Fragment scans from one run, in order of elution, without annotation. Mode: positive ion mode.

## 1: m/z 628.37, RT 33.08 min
283.15 8
286.49 31
325.66 11
340.31 16
375.48 18
399.46 17
407.47 25
411.44 79
439.50 79
450.41 11
451.43 10
455.18 21
456.44 15
465.44 28
495.65 24
501.58 26
516.57 21
548.10 11
554.20 10
567.21 14
568.72 28
569.64 27
570.43 18
581.70 15
583.70 9
584.44 8
585.73 19
595.31 51
595.97 45
596.80 52
597.52 12
599.75 9
609.47 57
611.45 11
618.63 8
628.45 100

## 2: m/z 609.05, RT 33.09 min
177.10 25
253.18 15
255.08 14
265.11 16
267.15 22
268.28 12
282.59 23
296.17 10
306.36 17
307.14 11
310.36 21
359.17 11
381.21 14
397.39 11
406.49 14
407.53 19
425.46 40
467.12 11
472.62 24
473.47 12
476.69 27
493.54 23
496.43 19
497.12 10
507.68 11
517.31 26
541.19 26
551.38 12
566.28 22
569.65 12
577.48 19
590.68 66
591.69 79
592.60 12
600.40 14
609.24 100

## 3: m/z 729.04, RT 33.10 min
315.17 13
335.10 21
349.05 13
414.32 14
427.36 14
441.19 15
455.35 15
469.41 13
472.46 12
473.55 12
477.46 14
509.66 22
551.60 11
565.63 15
578.34 26
586.64 13
592.23 25
593.20 56
601.58 14
603.73 12
613.08 35
637.82 13
640.76 18
644.93 22
660.86 100
664.32 15
668.66 49
670.82 30
671.58 13
672.58 61
683.81 12
696.72 22
697.47 55
710.77 25
711.71 37
728.91 58

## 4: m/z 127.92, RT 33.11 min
94.94 3
96.01 5
97.79 100
99.70 21
109.27 8
109.97 12
113.93 12

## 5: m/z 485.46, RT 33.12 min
142.91 6
169.17 8
189.00 5
199.08 15
237.03 13
253.22 10
254.46 6
267.32 10
313.25 11
327.31 8
329.37 100
330.30 27
331.47 6
339.16 21
343.17 17
344.35 27
345.20 16
353.38 16
367.69 10
392.55 8
409.66 7
417.15 54
425.28 6
427.24 16
428.79 8
439.11 14
440.96 13
449.00 6
450.40 8
452.46 29
453.40 71
454.51 10
466.48 10
467.22 19
476.29 26
477.79 19

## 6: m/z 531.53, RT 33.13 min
236.13 14
256.51 8
273.33 10
277.93 15
279.29 17
284.46 16
289.32 19
293.17 12
327.22 19
344.14 8
345.21 59
347.18 9
353.38 12
394.87 59
395.97 17
401.32 9
403.20 18
411.31 13
420.79 8
439.27 8
443.24 32
447.25 16
448.61 11
463.15 100
466.47 15
471.57 13
473.41 8
486.14 13
499.09 14
500.76 8
508.73 10
511.24 12
512.77 13
513.47 47
515.99 28
531.75 35

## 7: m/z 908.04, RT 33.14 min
266.96 7
267.99 4
281.11 18
282.16 9
325.06 36
326.04 18
327.07 6
341.08 70
342.06 41
343.02 5
355.14 52
356.10 37
357.13 5
358.66 9
429.06 95
430.09 100
431.20 6
503.05 4
504.08 5
889.76 5

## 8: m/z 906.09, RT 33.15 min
267.11 4
281.02 16
325.11 26
341.04 63
355.02 50
358.63 7
429.10 100
503.01 4
888.92 4

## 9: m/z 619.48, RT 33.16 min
180.99 18
237.19 7
264.14 8
310.40 14
334.21 19
365.51 21
366.31 9
447.52 19
450.54 8
477.55 8
482.99 25
483.99 8
491.16 8
492.96 21
499.50 13
501.32 9
533.61 9
534.65 28
535.36 21
551.14 34
556.54 8
558.49 29
559.66 21
561.20 9
563.26 10
568.69 14
573.59 10
582.57 33
583.70 28
584.37 14
587.41 19
600.92 24
601.85 9
604.55 15
610.29 13
619.63 100

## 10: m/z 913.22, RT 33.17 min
266.29 19
268.66 19
281.96 20
327.97 17
329.11 17
343.17 15
344.12 36
345.11 32
357.04 45
358.14 18
359.22 33
359.88 17
429.23 30
431.17 55
432.14 39
433.23 44
641.24 22
776.85 25
780.93 14
812.79 16
824.91 27
828.18 28
829.45 17
838.82 16
844.91 42
850.70 15
852.90 71
854.01 15
854.93 100
856.00 28
857.01 23
877.20 22
894.99 61
895.97 41
902.52 22
913.30 92

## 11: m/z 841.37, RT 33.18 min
291.48 4
427.42 6
457.50 8
569.36 8
570.60 7
584.48 8
585.55 29
619.35 6
628.53 5
629.88 6
683.66 8
686.04 8
693.17 6
700.86 8
701.78 4
704.84 5
712.06 5
722.37 5
727.99 5
737.15 9
739.87 5
741.62 19
753.74 7
766.10 8
774.05 5
779.81 10
780.85 19
781.75 32
782.88 60
783.99 100
795.87 5
796.57 5
805.05 12
809.71 13
822.86 20
823.81 35

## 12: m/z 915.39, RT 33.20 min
308.15 12
575.36 9
616.76 9
666.82 9
678.20 11
681.46 10
713.24 25
714.65 14
744.94 14
754.76 11
756.00 9
756.66 12
757.88 12
768.83 16
778.81 14
782.81 19
785.00 11
798.87 29
813.94 13
815.22 20
826.89 19
828.23 18
841.01 32
852.92 26
854.15 21
855.09 100
855.83 13
856.84 67
857.92 10
859.04 11
882.87 34
883.92 10
891.30 24
897.01 55
898.06 20
915.74 29

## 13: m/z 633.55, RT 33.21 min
283.56 4
377.43 6
392.18 9
405.64 6
411.43 43
433.46 100
439.45 23
461.47 62
489.12 3
497.01 4
507.10 3
513.64 3
531.47 5
557.69 4
558.48 3
560.67 5
564.72 11
565.56 3
574.59 5
575.66 3
601.37 8
605.54 6
607.67 4
615.02 25
616.06 12
617.36 12
622.28 3
633.76 9

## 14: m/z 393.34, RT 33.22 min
125.90 1
166.85 2
216.65 1
224.96 4
235.12 2
242.91 2
247.85 1
255.24 2
256.75 4
257.41 2
281.35 4
290.24 35
296.67 7
303.18 3
304.94 5
308.90 10
311.32 4
319.35 8
325.15 22
333.25 7
333.97 2
335.37 41
336.33 5
340.36 3
344.44 2
346.38 2
347.24 3
349.31 3
350.22 4
351.99 7
356.95 6
361.19 16
362.38 2
365.51 2
375.38 7
393.18 100

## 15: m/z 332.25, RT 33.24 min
119.02 15
182.93 5
198.38 7
212.22 18
214.30 14
233.32 3
240.19 100
240.82 4
262.39 4
264.17 4
273.17 7
275.24 17
299.48 6
300.16 4
304.71 9
313.54 5
314.93 4
332.32 6

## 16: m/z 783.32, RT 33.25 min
241.22 13
283.58 11
359.82 10
391.45 21
397.67 12
433.36 18
439.79 14
447.57 11
499.49 15
508.19 10
531.65 100
569.26 17
601.48 83
606.74 14
641.88 17
646.88 44
663.40 10
695.79 11
699.78 85
714.50 14
715.20 34
718.67 12
723.74 77
725.26 52
725.96 96
737.04 14
737.76 15
738.47 11
747.26 48
748.00 17
750.41 19
751.78 21
762.76 16
764.76 35
765.79 72
767.56 37

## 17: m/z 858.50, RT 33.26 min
269.23 7
570.58 7
601.47 8
603.45 7
612.56 8
639.20 8
690.24 10
699.52 30
725.54 9
741.82 8
742.87 12
743.87 12
755.89 10
758.04 11
767.39 10
769.27 21
770.53 22
773.39 7
774.39 27
783.86 12
784.84 14
786.63 9
789.76 14
796.11 27
797.33 28
797.96 100
798.91 62
799.96 67
800.93 25
811.17 9
812.73 16
825.82 32
826.84 13
835.46 9
839.90 81
840.97 21

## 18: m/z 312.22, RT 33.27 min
95.14 21
102.08 18
136.20 22
142.52 9
158.40 14
172.32 10
175.92 39
180.01 8
183.26 15
185.41 9
187.10 12
187.94 28
197.04 13
215.23 12
222.24 10
222.88 10
227.12 20
237.13 22
238.10 28
241.97 13
244.09 55
249.31 17
251.33 37
253.39 12
255.24 56
262.73 23
266.00 25
267.90 59
279.19 63
280.17 71
282.26 9
283.20 35
293.04 31
294.17 25
297.24 11
312.47 100

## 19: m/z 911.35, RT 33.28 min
267.16 16
283.21 30
325.15 34
328.12 15
341.06 29
341.99 50
343.21 60
344.02 37
355.18 22
356.21 34
358.06 67
359.43 15
429.13 82
430.00 34
430.96 100
432.08 86
433.15 24
505.16 19
706.80 15
755.47 28
774.87 22
822.94 24
827.74 27
837.96 18
851.43 63
852.94 30
854.01 94
866.99 36
868.04 23
869.06 14
879.53 17
880.30 29
881.21 20
892.91 42
893.79 91
911.14 64

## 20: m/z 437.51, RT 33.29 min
301.19 33
353.11 6
363.34 4
369.10 100
377.15 8
379.26 7
401.42 4
405.35 23
414.56 5
419.41 13
437.30 78

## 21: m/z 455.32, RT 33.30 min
217.12 15
232.27 7
235.14 8
237.22 10
239.22 22
251.05 12
253.34 7
258.11 14
281.13 27
283.15 8
295.26 6
311.37 22
315.21 88
318.66 14
323.38 8
325.36 6
329.27 79
344.50 6
349.03 6
367.33 5
369.07 7
380.32 8
381.47 23
387.11 80
394.14 10
395.42 31
397.19 8
405.60 21
410.22 7
422.34 33
423.33 100
425.93 6
436.46 21
437.28 15
446.29 25
455.62 9

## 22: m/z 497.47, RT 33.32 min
212.21 11
224.79 10
230.66 9
240.56 15
267.33 14
278.90 13
311.31 32
321.32 9
325.25 14
329.28 43
331.14 19
343.26 100
347.41 8
357.41 38
358.51 9
360.77 11
371.09 8
377.01 10
413.32 10
418.40 10
429.10 72
437.21 27
450.61 10
451.36 8
455.11 9
461.28 11
462.46 9
465.27 59
466.52 22
477.17 9
478.97 25
479.86 9
481.29 16
483.09 12
488.03 14
497.35 17

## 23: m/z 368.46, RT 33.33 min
111.99 11
182.27 3
196.05 3
225.09 2
232.81 7
294.05 4
300.21 15
300.93 9
309.14 8
311.25 10
312.38 3
323.59 8
324.34 2
327.19 6
333.39 3
335.25 7
336.43 20
337.35 72
338.40 4
340.31 7
345.31 9
350.37 13
351.29 10
355.61 3
368.60 100

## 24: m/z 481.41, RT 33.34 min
173.08 2
180.86 3
197.05 2
207.76 2
210.12 2
235.02 4
253.20 3
281.37 2
293.58 1
307.39 3
320.44 2
337.39 2
345.11 8
347.34 1
367.49 2
375.38 3
376.32 1
393.62 3
402.50 3
406.62 7
413.09 16
417.78 2
421.47 13
422.50 2
423.43 2
437.48 3
444.57 2
445.47 2
448.51 10
449.34 12
450.46 2
452.54 2
462.74 5
463.60 5
465.52 2
481.43 100

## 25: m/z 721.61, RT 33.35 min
213.28 5
294.56 7
339.44 13
374.22 7
378.52 14
379.70 26
397.34 100
453.88 7
463.09 6
465.39 62
479.58 13
493.54 68
523.41 6
545.43 6
557.38 12
577.48 6
607.68 8
635.21 16
650.35 22
652.93 31
658.76 5
659.40 9
663.74 7
665.85 6
684.87 12
686.53 6
688.60 17
689.74 44
690.74 6
691.42 5
692.92 28
698.18 10
702.59 14
703.91 14
705.55 54
721.66 54

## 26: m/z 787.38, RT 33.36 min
419.38 10
447.52 9
534.75 10
585.65 6
587.57 16
598.68 9
624.83 7
651.01 26
652.01 9
655.72 8
661.90 7
669.95 9
671.68 15
686.66 10
704.37 6
712.83 13
713.83 11
715.83 9
719.02 19
724.82 11
726.80 100
727.91 40
728.81 64
729.74 15
740.24 18
741.06 13
751.81 12
754.53 10
755.35 42
755.99 10
759.56 8
768.87 24
769.85 39
777.04 11
778.21 7
787.41 39

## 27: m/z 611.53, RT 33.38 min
255.29 4
282.03 11
283.45 7
285.35 17
327.40 6
335.36 5
355.28 5
372.31 11
387.30 4
408.18 9
415.40 12
425.22 4
437.45 8
454.61 5
474.85 15
483.64 7
491.61 5
528.33 9
542.92 25
543.81 5
546.44 5
550.36 12
551.86 8
553.84 5
565.80 6
568.48 4
574.25 4
575.56 4
579.39 48
580.40 7
581.07 9
582.58 5
593.78 12
600.74 14
602.23 6
611.41 100

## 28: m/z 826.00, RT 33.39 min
547.83 3
569.53 100
570.57 6
627.92 3
713.67 4
725.82 8
727.78 3
737.95 5
757.71 5
765.89 12
767.10 4
767.81 47
768.91 26
779.70 5
782.06 6
786.77 4
789.91 4
793.33 7
794.00 5
795.67 7
797.67 4
807.88 25
808.83 8

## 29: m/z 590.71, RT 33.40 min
281.40 20
291.19 11
292.67 20
295.67 49
309.29 46
329.15 12
347.50 30
373.35 29
390.44 30
419.29 21
427.16 17
431.58 18
438.18 39
445.38 20
454.87 37
459.43 20
467.57 14
476.56 26
477.53 11
488.74 19
490.84 24
501.60 48
520.95 15
522.12 40
529.37 23
530.31 20
531.94 16
532.93 13
547.52 17
554.12 20
557.61 17
558.71 49
559.51 49
572.27 52
573.37 100
590.97 84

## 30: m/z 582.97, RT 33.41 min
268.81 10
293.18 11
294.52 11
298.28 10
299.05 13
311.15 28
317.43 19
327.13 11
349.94 19
368.47 14
391.23 10
424.64 8
425.33 9
446.30 11
446.99 89
455.36 10
457.20 15
495.42 20
503.77 12
514.09 10
514.91 100
521.48 8
523.30 15
525.60 52
536.60 10
538.31 10
539.01 9
550.55 54
551.71 14
552.73 25
560.44 34
562.50 19
564.71 14
565.59 9
566.35 10
582.72 34

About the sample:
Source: Actaea racemosa
Instrument: LTQ XL
Sample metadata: material: commercial supplement
Data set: Analysis of botanicals and botanical supplements by LC-MS/MS-based molecular networking: approaches for annotating plant metabolites and authentication
Accession: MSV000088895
